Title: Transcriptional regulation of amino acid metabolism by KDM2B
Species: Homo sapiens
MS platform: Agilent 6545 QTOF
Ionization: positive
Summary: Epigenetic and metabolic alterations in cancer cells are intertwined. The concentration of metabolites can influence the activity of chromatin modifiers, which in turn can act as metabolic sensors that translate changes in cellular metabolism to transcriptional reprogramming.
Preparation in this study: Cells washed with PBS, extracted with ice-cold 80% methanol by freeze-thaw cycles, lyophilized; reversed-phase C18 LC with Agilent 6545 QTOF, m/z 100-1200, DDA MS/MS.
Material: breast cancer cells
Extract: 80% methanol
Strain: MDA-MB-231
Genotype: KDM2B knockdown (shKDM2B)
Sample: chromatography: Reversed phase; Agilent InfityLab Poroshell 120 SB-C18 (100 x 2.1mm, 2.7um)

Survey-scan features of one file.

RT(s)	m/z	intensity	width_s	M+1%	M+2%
948	203.1425	2.6e5	5	-	-
948	183.1010	2.5e5	50	-	-
948	532.4637	2.1e5	9	-	-
948	143.1064	1.7e5	56	-	-
948	190.1332	1.6e5	6	-	-
948	369.1348	7.2e5	4	14	-
948	174.1274	6.9e5	194	-	-
948	236.2000	6.6e5	5	-	-
948	351.1243	3.6e5	4	-	-
948	248.2003	2.8e5	4	-	-
948	350.2790	2.1e5	3	-	-
948	373.3757	2.0e5	20	-	-
948	359.1480	2.0e5	5	-	-
948	432.4387	1.9e5	5	-	-
948	233.1527	1.9e5	3	-	-
948	381.1019	1.9e5	3	-	-
949	337.1081	4.3e5	4	-	-
949	385.1330	2.9e5	6	-	-
949	265.2156	2.0e5	56	-	-
949	286.2366	1.8e5	6	-	-
950	382.3155	3.4e5	4	-	-
950	510.4214	2.2e5	27	-	-
951	249.1841	8.1e5	6	19	-
951	315.1950	8.1e5	5	-	-
951	316.3107	7.5e5	52	-	-
951	157.1332	3.8e5	168	-	-
951	266.2107	3.1e5	4	-	-
951	311.3047	2.6e5	7	-	-
951	339.3451	2.1e5	13	-	-
951	334.2209	2.1e5	4	-	-
951	301.2152	1.8e5	10	-	-
952	297.2413	6.0e5	17	-	-
952	314.2682	3.0e5	7	-	-
952	94.0654	3.5e5	124	-	-
952	169.0855	2.9e5	5	-	-
952	287.2209	2.2e5	8	-	-
953	257.2103	5.3e5	5	-	-
953	239.1996	3.9e5	16	-	-
953	276.2163	3.0e5	9	-	-
953	251.1998	2.5e5	17	-	-
953	396.4077	2.5e5	9	-	-
953	252.1589	1.9e5	5	-	-
953	260.2213	1.7e5	7	-	-
954	192.0080	6.0e5	245	-	-
954	273.2051	3.4e5	5	-	-
954	276.8926	1.9e5	21	-	-
954	298.2453	1.6e5	8	-	-
955	348.2735	3.1e5	8	-	-
955	163.1326	3.1e5	6	-	-
955	470.3683	2.5e5	4	-	-
955	104.9633	1.7e5	52	-	-
956	131.9611	2.8e5	51	-	-
956	256.2263	1.1e6	5	-	-
956	270.2420	3.7e5	6	-	-
956	357.1714	3.5e5	5	-	-
956	358.2942	2.0e5	17	-	-
957	225.2208	7.0e5	6	-	-
957	296.8981	2.2e5	63	-	-
958	302.2317	1.3e6	5	12	-
958	326.3776	1.1e6	5	23	-
958	104.1071	9.8e5	3	-	-
958	389.1114	5.6e5	30	-	-
958	186.9810	5.2e5	559	-	-
958	129.9795	4.5e5	121	-	-
958	273.1842	3.9e5	3	-	-
958	233.1893	2.2e5	7	-	-
958	193.1946	2.0e5	11	-	-
958	319.2944	1.6e5	30	-	-
959	339.2628	8.1e5	5	-	-
959	130.9626	5.3e5	237	-	-
959	117.0909	2.8e5	13	-	-
959	406.1373	2.6e5	31	43	-
959	133.9594	2.3e5	204	-	-
959	311.3052	2.3e5	5	-	-
959	439.4321	1.9e5	14	-	-
959	183.1374	1.6e5	4	-	-
959	452.3960	1.6e5	13	-	-
960	199.1798	7.4e5	123	-	-
960	146.9736	3.0e5	80	-	-
960	312.9142	2.7e5	73	-	-
961	299.2574	6.9e5	8	-	-
961	281.2469	6.0e5	28	-	-
961	313.2730	3.8e5	3	-	-
961	344.3150	3.5e5	6	-	-
961	425.3800	3.2e5	25	-	-
961	360.3615	1.2e6	5	-	-
961	303.2060	8.9e5	4	-	-
961	330.3351	6.1e5	3	-	-
961	300.8852	3.3e5	67	-	-
963	350.3403	5.6e5	5	24	-
963	87.0920	5.5e5	54	-	-
963	236.2001	4.2e5	3	-	-
963	290.1588	2.0e5	21	-	-
963	334.2575	1.9e5	6	-	-
963	83.0608	1.6e5	5	-	-
963	90.0916	1.6e5	8	-	-
964	441.1322	7.9e5	5	30	-
964	87.0808	5.4e5	6	-	-
964	211.1798	2.5e5	36	-	-
964	273.2052	2.1e5	5	-	-
